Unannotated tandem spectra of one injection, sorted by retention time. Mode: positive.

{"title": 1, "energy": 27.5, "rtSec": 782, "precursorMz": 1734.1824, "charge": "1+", "productMz": [146.982, 240.539, 310.112, 386.423, 412.808, 605.554, 627.534, 628.545, 751.531, 752.533, 810.602, 811.606, 1003.618, 1175.689], "ab": [77, 12, 12, 13, 12, 48, 100, 39, 66, 42, 94, 42, 16, 18]}

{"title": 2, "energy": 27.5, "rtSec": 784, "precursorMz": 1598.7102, "productMz": [146.982, 184.074, 198.090, 467.253, 605.552, 627.535, 628.537, 751.527, 752.534, 810.601, 811.604], "ab": [62, 4, 8, 4, 38, 100, 5, 60, 4, 59, 4]}

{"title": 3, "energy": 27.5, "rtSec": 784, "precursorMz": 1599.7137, "productMz": [146.982, 184.074, 198.090, 467.255, 605.552, 606.555, 627.535, 628.538, 629.542, 751.528, 752.531, 753.537, 810.600, 811.604], "ab": [96, 67, 10, 6, 37, 25, 100, 77, 5, 54, 46, 4, 53, 47]}

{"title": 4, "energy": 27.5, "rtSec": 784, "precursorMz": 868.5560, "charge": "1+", "productMz": [86.097, 91.953, 146.982, 156.898, 166.795, 455.929, 555.768, 605.552, 627.536, 751.526, 810.604], "ab": [25, 24, 100, 7, 6, 6, 6, 21, 62, 38, 33]}

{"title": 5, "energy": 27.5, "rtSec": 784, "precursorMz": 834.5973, "productMz": [86.097, 91.952, 146.982, 184.074, 611.600, 650.586, 651.594, 775.586], "ab": [30, 4, 33, 23, 3, 14, 100, 24]}

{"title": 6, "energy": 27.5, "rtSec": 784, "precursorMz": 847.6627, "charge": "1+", "productMz": [91.953, 105.126, 160.941, 184.074, 612.632, 733.312], "ab": [65, 10, 12, 100, 14, 14]}

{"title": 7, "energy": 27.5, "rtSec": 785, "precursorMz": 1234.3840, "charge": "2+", "productMz": [199.842, 206.102, 232.564, 410.930, 501.052, 605.552, 627.535, 628.538, 751.529, 752.531, 810.602, 811.607, 848.896], "ab": [11, 10, 9, 12, 17, 18, 90, 34, 59, 24, 100, 47, 18]}

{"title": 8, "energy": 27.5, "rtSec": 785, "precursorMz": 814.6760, "productMz": [86.097, 184.074, 185.077, 186.078], "ab": [4, 100, 3, 2]}

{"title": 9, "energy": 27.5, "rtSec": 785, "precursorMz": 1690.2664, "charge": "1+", "productMz": [146.982, 170.435, 189.157, 217.616, 217.637, 236.274, 317.808, 404.750, 589.611, 627.540, 650.583, 751.522, 810.607, 811.605], "ab": [49, 15, 15, 15, 15, 18, 20, 24, 23, 50, 100, 32, 40, 24]}

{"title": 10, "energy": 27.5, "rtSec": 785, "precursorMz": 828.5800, "productMz": [68.102, 86.097, 91.030, 91.953, 162.956, 164.954, 184.074, 185.078, 186.079, 211.143, 226.005, 574.653, 660.518, 753.850], "ab": [5, 23, 6, 13, 17, 10, 100, 23, 7, 6, 6, 6, 6, 6]}

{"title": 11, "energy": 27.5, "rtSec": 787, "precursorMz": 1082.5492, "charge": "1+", "productMz": [86.097, 91.952, 93.047, 146.982, 194.868, 301.908, 501.275, 605.550, 627.532, 751.526, 768.161, 810.598, 964.309, 1077.674], "ab": [28, 40, 11, 100, 11, 11, 12, 34, 90, 54, 14, 81, 13, 17]}

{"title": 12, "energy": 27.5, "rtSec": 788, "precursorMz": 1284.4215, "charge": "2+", "productMz": [226.816, 289.620, 313.688, 627.536, 629.530, 650.592, 751.533, 774.590, 775.596, 810.598, 811.614, 833.649, 999.433, 1547.680], "ab": [18, 20, 21, 52, 23, 56, 76, 59, 36, 100, 33, 30, 27, 29]}

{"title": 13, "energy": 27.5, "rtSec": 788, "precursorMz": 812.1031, "productMz": [86.097, 91.950, 146.982, 184.074, 606.554, 628.538], "ab": [9, 2, 20, 100, 4, 6]}

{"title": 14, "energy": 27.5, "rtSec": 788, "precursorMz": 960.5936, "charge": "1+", "productMz": [86.097, 91.953, 117.930, 146.982, 605.546, 627.527, 751.523, 810.593, 827.949], "ab": [61, 80, 22, 100, 38, 97, 65, 60, 24]}

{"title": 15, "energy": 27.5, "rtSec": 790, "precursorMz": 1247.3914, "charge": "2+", "productMz": [188.281, 297.621, 305.422, 323.298, 432.188, 535.538, 627.534, 751.527, 810.604, 811.607, 1485.165, 2308.227], "ab": [24, 31, 30, 30, 38, 39, 68, 54, 100, 41, 50, 46]}

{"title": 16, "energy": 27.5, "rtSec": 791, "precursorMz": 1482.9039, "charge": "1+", "productMz": [108.107, 126.055, 146.982, 147.166, 156.206, 186.076, 204.088, 262.254, 277.158, 378.878, 1037.130], "ab": [18, 35, 34, 17, 18, 41, 100, 83, 17, 18, 22]}

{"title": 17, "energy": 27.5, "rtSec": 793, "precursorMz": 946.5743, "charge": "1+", "productMz": [86.097, 91.954, 146.982, 249.964, 605.549, 627.535, 751.406, 751.526, 810.598, 844.002, 868.865], "ab": [29, 18, 100, 7, 32, 77, 8, 58, 42, 7, 7]}

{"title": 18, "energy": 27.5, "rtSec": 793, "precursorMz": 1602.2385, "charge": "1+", "productMz": [146.981, 163.279, 175.275, 184.074, 197.999, 251.925, 255.002, 366.501, 430.367, 586.689, 811.624, 1385.997], "ab": [8, 4, 5, 100, 5, 6, 6, 6, 7, 8, 10, 9]}

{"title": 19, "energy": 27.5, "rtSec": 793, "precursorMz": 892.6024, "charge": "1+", "productMz": [86.097, 91.949, 91.955, 146.982, 171.070, 564.982, 581.811, 587.465, 605.552, 624.568, 627.534, 751.527, 755.298, 810.589], "ab": [38, 26, 27, 100, 15, 17, 16, 18, 39, 22, 86, 43, 18, 33]}

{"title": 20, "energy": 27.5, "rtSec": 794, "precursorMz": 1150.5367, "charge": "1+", "productMz": [89.061, 91.952, 108.894, 146.982, 372.066, 424.480, 474.060, 627.530, 694.063, 751.525, 810.597], "ab": [23, 100, 26, 87, 29, 28, 26, 55, 27, 77, 53]}

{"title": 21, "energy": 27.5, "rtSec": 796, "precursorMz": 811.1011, "productMz": [83.086, 86.097, 91.950, 95.086, 146.982, 184.074, 467.256, 605.552, 606.555, 627.535, 628.537, 751.525], "ab": [3, 29, 3, 4, 100, 33, 3, 20, 3, 37, 5, 9]}

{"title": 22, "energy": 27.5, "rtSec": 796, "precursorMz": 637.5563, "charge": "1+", "productMz": [82.118, 91.949, 93.071, 281.281, 357.311], "ab": [37, 100, 51, 65, 44]}

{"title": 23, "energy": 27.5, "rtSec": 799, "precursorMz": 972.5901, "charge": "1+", "productMz": [68.966, 79.975, 86.097, 91.949, 146.982, 513.103, 576.538, 631.567, 653.548, 777.536, 836.618], "ab": [15, 12, 31, 33, 100, 16, 15, 26, 84, 41, 29]}

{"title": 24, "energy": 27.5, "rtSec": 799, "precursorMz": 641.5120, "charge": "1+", "productMz": [62.092, 91.950, 214.259, 269.822, 475.327, 641.513], "ab": [9, 48, 11, 13, 12, 100]}

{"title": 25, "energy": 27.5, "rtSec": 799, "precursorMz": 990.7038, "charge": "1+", "productMz": [74.923, 91.953, 146.982, 197.082, 271.734, 417.485, 710.084], "ab": [10, 43, 26, 100, 13, 12, 14]}

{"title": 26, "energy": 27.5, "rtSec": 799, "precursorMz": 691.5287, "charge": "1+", "productMz": [91.952, 397.052, 691.532], "ab": [71, 20, 100]}

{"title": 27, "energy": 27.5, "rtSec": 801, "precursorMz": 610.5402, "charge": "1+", "productMz": [62.018, 67.980, 91.948, 91.953, 152.144, 299.260, 337.862, 339.933, 346.337, 368.317, 506.905, 535.841, 554.561, 610.542], "ab": [1, 1, 1, 3, 1, 2, 1, 1, 2, 2, 1, 1, 1, 100]}

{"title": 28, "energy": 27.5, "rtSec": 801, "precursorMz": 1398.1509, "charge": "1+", "productMz": [146.982, 233.862, 248.278, 306.901, 344.799, 349.372, 574.129, 605.554, 612.703, 627.534, 751.530, 810.603, 1052.246, 1134.396], "ab": [96, 7, 8, 7, 7, 9, 9, 33, 9, 100, 56, 49, 9, 9]}

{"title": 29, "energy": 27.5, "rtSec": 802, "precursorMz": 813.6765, "productMz": [86.097, 91.950, 146.982, 184.074, 185.078, 186.078], "ab": [5, 2, 3, 100, 14, 3]}

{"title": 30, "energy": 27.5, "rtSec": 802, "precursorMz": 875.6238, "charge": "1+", "productMz": [86.097, 91.950, 91.955, 93.115, 146.982, 158.129, 184.074, 442.816, 624.486, 624.573, 748.566, 807.637], "ab": [26, 22, 12, 7, 8, 7, 13, 7, 9, 100, 54, 13]}

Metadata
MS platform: Thermo Q Exactive Orbitrap
Study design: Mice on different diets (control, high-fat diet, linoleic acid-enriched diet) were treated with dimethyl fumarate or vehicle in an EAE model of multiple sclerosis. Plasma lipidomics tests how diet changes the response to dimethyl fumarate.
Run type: pooled QC
This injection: material: Blood (plasma); chromatography: Reversed phase; Thermo Acclaim C30 (150 x 2.1mm,3um)
Study: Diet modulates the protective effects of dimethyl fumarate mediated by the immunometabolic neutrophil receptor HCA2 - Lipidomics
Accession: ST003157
